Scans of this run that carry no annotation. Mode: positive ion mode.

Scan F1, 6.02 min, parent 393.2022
[73.1040, 4]
[87.0029, 3]
[110.0726, 4]
[120.0857, 4]
[138.0564, 7]
[184.1489, 3]
[200.0717, 4]
[224.9713, 3]
[227.0299, 4]
[246.9044, 3]
[260.0542, 4]
[260.0959, 3]
[278.1467, 4]
[308.9259, 3]
[330.1242, 3]
[369.6855, 4]
[391.2734, 4]
[393.2080, 100]

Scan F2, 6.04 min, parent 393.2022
[127.0704, 44]
[137.0365, 47]
[138.0519, 100]
[139.0593, 47]
[180.1066, 49]
[189.0676, 44]
[196.9256, 54]
[200.0719, 44]
[204.0925, 43]
[213.0635, 46]
[235.9971, 45]
[237.0869, 47]
[238.1423, 51]
[246.1577, 57]
[247.0830, 49]
[280.0556, 45]
[313.1526, 51]
[366.1735, 49]

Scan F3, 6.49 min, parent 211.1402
[95.0490, 5]
[96.8936, 5]
[114.0882, 5]
[120.0488, 8]
[138.1249, 8]
[141.1444, 5]
[149.0240, 6]
[153.1402, 5]
[154.0793, 11]
[158.9693, 5]
[164.0153, 5]
[166.0839, 5]
[169.9824, 5]
[179.1037, 5]
[183.1501, 12]
[194.1120, 5]
[209.1278, 5]
[211.1440, 100]

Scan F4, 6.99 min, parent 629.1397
[188.0344, 6]
[211.1532, 5]
[223.0352, 6]
[226.0625, 5]
[232.0418, 6]
[245.0659, 5]
[253.0536, 6]
[324.0554, 7]
[354.0494, 6]
[379.6989, 7]
[384.2229, 5]
[405.0707, 5]
[419.0294, 6]
[426.1000, 17]
[427.0861, 6]
[449.1185, 6]
[621.1552, 6]
[629.1469, 100]

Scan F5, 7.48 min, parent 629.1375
[223.0261, 7]
[232.0378, 5]
[304.0685, 6]
[339.1245, 5]
[377.0853, 8]
[384.0978, 5]
[402.8063, 5]
[405.0800, 8]
[426.0889, 22]
[427.0786, 5]
[457.1301, 5]
[498.1095, 7]
[536.6391, 7]
[550.1498, 5]
[593.6132, 5]
[615.2953, 5]
[618.7265, 5]
[629.1433, 100]

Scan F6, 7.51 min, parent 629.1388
[127.0321, 8]
[231.9688, 7]
[233.0493, 9]
[345.0513, 7]
[354.0641, 7]
[375.0708, 8]
[384.0665, 8]
[426.0884, 33]
[427.1062, 8]
[490.5730, 7]
[514.1168, 7]
[560.1149, 8]
[566.6390, 9]
[594.8745, 7]
[612.1739, 8]
[614.7966, 7]
[626.9372, 9]
[629.1475, 100]

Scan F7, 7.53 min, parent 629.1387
[245.0611, 9]
[304.0657, 7]
[318.0598, 7]
[325.0097, 7]
[327.0294, 8]
[354.0706, 7]
[356.0565, 6]
[371.1075, 7]
[396.0711, 7]
[426.0934, 18]
[427.1196, 7]
[435.0956, 9]
[440.9441, 8]
[463.0654, 6]
[485.6580, 8]
[498.1088, 8]
[586.1121, 7]
[629.1479, 100]

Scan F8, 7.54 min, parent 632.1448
[109.0285, 11]
[146.0553, 7]
[232.0300, 8]
[232.0513, 8]
[245.0663, 8]
[272.2503, 8]
[295.0623, 7]
[298.7133, 8]
[369.9237, 8]
[371.0960, 8]
[426.0908, 36]
[435.1163, 8]
[491.0858, 8]
[547.1067, 8]
[593.1296, 8]
[629.1468, 100]
[629.6457, 45]
[630.1478, 25]

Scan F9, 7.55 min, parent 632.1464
[169.0186, 10]
[198.0028, 8]
[223.0386, 7]
[232.0488, 8]
[354.0617, 8]
[426.0933, 28]
[427.0962, 10]
[470.2892, 8]
[528.0850, 8]
[541.6179, 9]
[555.6035, 8]
[557.1387, 8]
[584.5330, 8]
[629.1463, 100]
[629.6485, 71]
[630.1525, 36]
[630.6388, 14]
[632.1549, 32]

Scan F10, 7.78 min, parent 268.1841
[48.9145, 7]
[137.0969, 7]
[157.9771, 7]
[174.9671, 7]
[179.0052, 7]
[180.0364, 7]
[181.1124, 7]
[193.2146, 8]
[209.1139, 7]
[220.0816, 9]
[228.0000, 6]
[229.0170, 7]
[232.7763, 7]
[248.0920, 7]
[266.1130, 7]
[266.1735, 13]
[266.1986, 6]
[268.1862, 100]

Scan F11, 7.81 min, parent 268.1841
[100.0317, 5]
[107.0814, 5]
[121.0452, 9]
[142.9495, 5]
[151.8410, 5]
[157.0477, 5]
[171.0296, 4]
[180.0288, 5]
[184.8844, 4]
[196.1470, 4]
[204.7783, 5]
[222.9846, 4]
[234.7694, 4]
[248.0933, 5]
[254.0043, 5]
[266.1034, 10]
[266.1685, 7]
[268.1861, 100]

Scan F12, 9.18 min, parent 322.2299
[80.9935, 37]
[150.1098, 35]
[177.1143, 35]
[207.1267, 41]
[217.0950, 32]
[236.1228, 29]
[246.0801, 29]
[253.9192, 32]
[256.0391, 38]
[263.9118, 38]
[274.7289, 35]
[282.9112, 40]
[320.1374, 40]
[320.2155, 100]
[320.2941, 32]

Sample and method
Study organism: Microbial and fungal isolates from lichen
Acquired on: maXis
Material: agar culture extract
Title: Lichen isolates
